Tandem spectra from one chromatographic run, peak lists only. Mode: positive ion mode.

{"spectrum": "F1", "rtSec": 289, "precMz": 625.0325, "data": {"477.9867": 7, "540.0068": 15, "622.0281": 100, "623.0323": 18}}

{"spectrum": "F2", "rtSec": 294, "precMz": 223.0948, "data": {"88.0368": 11, "93.0336": 14, "101.9485": 18, "110.9527": 12, "121.0251": 28, "146.9931": 13, "149.0228": 100, "164.8666": 14, "185.8817": 13, "209.0161": 18}}

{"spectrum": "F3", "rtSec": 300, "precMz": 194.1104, "data": {"107.0502": 49, "108.0494": 16, "113.9621": 6, "121.0297": 8, "135.0434": 100, "138.9480": 8, "146.9309": 8, "154.9739": 8, "164.9933": 8, "170.9187": 8}}

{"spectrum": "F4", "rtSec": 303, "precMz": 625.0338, "data": {"477.9900": 6, "540.0067": 12, "622.0280": 100, "623.0322": 19}}

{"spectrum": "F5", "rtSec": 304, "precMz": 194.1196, "data": {"90.9045": 13, "94.0626": 15, "107.0495": 62, "108.0514": 15, "113.9410": 10, "114.9981": 12, "117.9332": 12, "118.0446": 14, "135.0439": 100, "188.9246": 12}}

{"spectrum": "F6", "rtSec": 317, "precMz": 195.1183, "data": {"84.9599": 7, "107.0496": 51, "131.0830": 6, "131.9488": 6, "135.0448": 100, "136.0483": 24, "146.9983": 8, "149.9901": 9, "150.9663": 6, "190.9520": 5}}

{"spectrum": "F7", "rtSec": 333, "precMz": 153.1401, "data": {"82.0648": 7, "84.9616": 11, "92.9029": 7, "96.9384": 10, "98.0834": 8, "98.9730": 8, "102.9669": 6, "113.9654": 6, "114.9596": 7, "153.1387": 100}}

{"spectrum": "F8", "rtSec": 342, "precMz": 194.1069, "data": {"84.9598": 17, "85.9453": 7, "90.9007": 8, "92.9012": 11, "107.0483": 78, "111.0781": 6, "113.9567": 6, "135.0427": 100, "136.9218": 7, "154.9429": 7}}

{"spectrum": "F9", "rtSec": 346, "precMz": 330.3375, "data": {"88.0735": 20, "99.9895": 11, "180.0764": 10, "200.9154": 13, "227.8544": 10, "238.9150": 11, "263.8103": 13, "298.8609": 11, "312.3236": 16, "330.3394": 100}}

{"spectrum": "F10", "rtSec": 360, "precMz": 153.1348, "data": {"79.0512": 73, "81.9373": 81, "90.8995": 100, "97.0815": 67, "123.0911": 58, "125.1085": 90, "126.1118": 88}}

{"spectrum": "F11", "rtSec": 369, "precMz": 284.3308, "data": {"97.1022": 14, "118.8868": 12, "134.0264": 12, "146.9713": 11, "173.0238": 12, "182.0396": 12, "233.9120": 12, "245.0221": 12, "263.0290": 16, "284.3286": 100}}

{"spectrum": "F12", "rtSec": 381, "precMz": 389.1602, "data": {"91.0528": 37, "211.0220": 56, "229.0351": 78, "230.0347": 14, "231.0317": 14, "247.0445": 100, "269.0466": 13, "287.0565": 71, "323.0705": 23, "324.0794": 17}}

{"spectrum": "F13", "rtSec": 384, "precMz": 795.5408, "data": {"120.9570": 7, "285.0492": 9, "317.2242": 11, "367.1854": 8, "462.1907": 8, "593.9575": 9, "628.9525": 9, "639.0696": 9, "714.9301": 8, "795.5450": 100}}

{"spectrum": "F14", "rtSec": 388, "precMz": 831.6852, "data": {"184.0739": 100, "185.0785": 11}}

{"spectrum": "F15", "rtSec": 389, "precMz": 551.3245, "data": {"115.9655": 100, "133.0688": 44, "149.0626": 57, "217.1562": 39, "223.0954": 42, "342.0510": 49, "365.1389": 45, "479.2249": 57, "541.2722": 45, "549.3237": 37}}

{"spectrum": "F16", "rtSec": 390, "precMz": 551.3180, "data": {"111.0433": 13, "131.0491": 11, "151.0022": 12, "212.0839": 10, "281.0471": 10, "332.9569": 12, "353.0866": 11, "359.2111": 10, "465.3701": 14, "551.3135": 100}}

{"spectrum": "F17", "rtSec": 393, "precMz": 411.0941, "data": {"80.9492": 7, "133.0342": 7, "165.1013": 9, "179.1043": 6, "184.0766": 7, "225.0405": 6, "227.0439": 7, "318.0931": 7, "345.8057": 8, "411.0948": 100}}

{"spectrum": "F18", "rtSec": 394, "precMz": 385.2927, "data": {"223.0709": 5, "225.0425": 26, "227.0240": 14, "233.8944": 4, "281.0490": 6, "283.0330": 5, "299.0582": 10, "326.8698": 4, "383.2830": 7, "385.2937": 100}}

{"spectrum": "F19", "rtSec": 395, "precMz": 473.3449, "data": {"80.9515": 4, "86.0683": 4, "143.0842": 4, "185.9205": 4, "186.9343": 3, "194.0876": 4, "204.9369": 4, "222.9148": 4, "358.0470": 3, "473.3441": 100}}

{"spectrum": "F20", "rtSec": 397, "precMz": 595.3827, "data": {"173.0067": 7, "203.8968": 8, "219.1694": 10, "253.8761": 9, "320.8688": 9, "322.1555": 12, "384.9543": 8, "409.1069": 9, "543.1768": 8, "595.3802": 100}}

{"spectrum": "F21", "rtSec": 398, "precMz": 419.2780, "data": {"90.9769": 16, "96.9926": 11, "107.0903": 10, "184.0736": 17, "205.0943": 11, "224.8838": 10, "317.2079": 9, "319.2222": 9, "321.1382": 9, "419.2785": 100}}

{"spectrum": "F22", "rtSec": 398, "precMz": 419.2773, "data": {"80.9476": 12, "90.9759": 16, "175.9986": 13, "184.8868": 21, "215.9644": 12, "226.9521": 12, "227.2150": 13, "235.1022": 13, "243.1246": 13, "419.2781": 100}}

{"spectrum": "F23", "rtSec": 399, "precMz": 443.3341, "data": {"107.0889": 7, "133.0840": 7, "139.0468": 6, "184.8917": 8, "224.9137": 7, "377.2362": 6, "405.3052": 8, "441.2408": 7, "441.3152": 18, "443.3349": 100}}

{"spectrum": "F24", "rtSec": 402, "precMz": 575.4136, "data": {"202.9016": 2, "230.2468": 2, "308.9539": 2, "345.2398": 2, "505.2619": 2, "507.9907": 2, "517.3749": 3, "549.0407": 2, "573.4012": 2, "575.4138": 100}}

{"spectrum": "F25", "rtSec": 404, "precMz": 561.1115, "data": {"115.9680": 11, "135.0845": 11, "141.0014": 10, "143.9855": 11, "158.9678": 13, "273.0621": 12, "385.1689": 10, "559.4014": 11, "559.5207": 12, "561.1118": 100}}

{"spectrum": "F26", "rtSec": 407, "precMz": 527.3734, "data": {"105.0703": 9, "111.1145": 10, "184.8920": 13, "193.0825": 9, "224.9911": 8, "278.9633": 10, "283.2647": 100, "284.2656": 16, "424.1462": 8, "527.3753": 11}}

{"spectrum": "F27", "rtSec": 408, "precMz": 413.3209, "data": {"83.0607": 15, "107.9659": 10, "111.0814": 13, "221.0018": 12, "238.9928": 11, "353.1059": 11, "354.2204": 13, "357.1506": 13, "411.2480": 10, "413.3216": 100}}

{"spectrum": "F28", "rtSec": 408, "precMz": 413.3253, "data": {"80.9479": 6, "138.1010": 6, "173.1007": 15, "181.0839": 7, "212.1704": 6, "264.2639": 6, "297.1341": 6, "299.1166": 8, "311.2988": 7, "413.3244": 100}}

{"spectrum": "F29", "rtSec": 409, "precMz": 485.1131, "data": {"107.0914": 2, "216.8989": 3, "225.0428": 3, "226.0462": 2, "227.0375": 6, "301.0597": 4, "417.3380": 2, "482.4630": 2, "483.3593": 4, "485.1136": 100}}

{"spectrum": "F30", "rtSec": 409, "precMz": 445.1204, "data": {"147.0645": 11, "149.0423": 12, "167.0554": 14, "168.0598": 8, "207.0327": 10, "225.0455": 9, "341.0214": 16, "343.0017": 20, "359.0226": 23, "443.3366": 100}}

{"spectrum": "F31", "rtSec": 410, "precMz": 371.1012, "data": {"93.0685": 13, "164.9102": 17, "167.0570": 34, "268.9972": 15, "281.0528": 23, "285.0091": 50, "287.0095": 22, "368.3800": 18, "369.2636": 50, "369.2946": 100}}

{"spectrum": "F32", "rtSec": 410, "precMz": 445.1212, "data": {"90.9778": 18, "149.0441": 21, "235.0411": 11, "289.2128": 11, "324.9970": 12, "360.0206": 12, "378.2469": 16, "399.2429": 11, "443.2699": 19, "443.3362": 100}}

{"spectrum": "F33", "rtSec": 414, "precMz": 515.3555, "data": {"128.9554": 12, "169.0523": 7, "246.2418": 7, "252.8851": 7, "256.2616": 12, "277.0081": 7, "315.1610": 6, "389.2555": 6, "512.2091": 6, "515.3565": 100}}

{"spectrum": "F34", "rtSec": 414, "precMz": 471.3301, "data": {"77.0281": 10, "82.9445": 9, "109.0636": 9, "169.0990": 12, "200.9544": 15, "255.2872": 11, "381.0712": 11, "396.1855": 10, "469.2483": 10, "471.3277": 100}}

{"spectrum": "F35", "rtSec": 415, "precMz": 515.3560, "data": {"123.1181": 9, "139.0384": 10, "184.8931": 13, "239.2394": 6, "288.1543": 7, "459.3443": 7, "466.3087": 10, "496.1890": 8, "513.3625": 11, "515.3595": 100}}

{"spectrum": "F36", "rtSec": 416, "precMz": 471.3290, "data": {"97.0599": 8, "123.1213": 8, "184.8929": 8, "191.9123": 11, "233.0983": 11, "241.2398": 8, "339.1672": 9, "353.2703": 11, "469.3038": 13, "471.3305": 100}}

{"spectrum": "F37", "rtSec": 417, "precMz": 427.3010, "data": {"158.9665": 37, "167.1120": 16, "189.0127": 38, "217.0373": 13, "235.1245": 16, "253.1089": 15, "269.9977": 14, "315.1147": 16, "406.3254": 15, "425.2893": 100}}

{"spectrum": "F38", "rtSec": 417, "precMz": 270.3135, "data": {"101.0721": 3, "102.0933": 3, "158.1926": 2, "184.2052": 7, "186.2231": 33, "188.2299": 3, "212.9365": 2, "230.1241": 2, "268.2603": 3, "270.3153": 100}}

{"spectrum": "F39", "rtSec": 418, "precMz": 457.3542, "data": {"107.9670": 9, "132.0865": 9, "198.9891": 8, "266.0235": 11, "331.1445": 9, "387.2858": 8, "418.2139": 8, "437.2279": 9, "455.2948": 18, "457.3516": 100}}

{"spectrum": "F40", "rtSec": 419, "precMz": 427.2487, "data": {"136.1260": 45, "159.0210": 55, "167.1030": 51, "184.8964": 52, "210.1299": 34, "210.1853": 49, "301.1370": 35, "315.1167": 34, "425.2941": 72, "427.2471": 100}}

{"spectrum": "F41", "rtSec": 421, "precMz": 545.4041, "data": {"157.0831": 4, "184.1321": 5, "226.9536": 4, "349.1266": 5, "409.0755": 5, "468.2168": 4, "482.2816": 4, "539.1591": 4, "543.3738": 6, "545.4074": 100}}

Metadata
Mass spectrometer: maXis
Method: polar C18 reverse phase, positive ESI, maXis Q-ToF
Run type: blank
Title: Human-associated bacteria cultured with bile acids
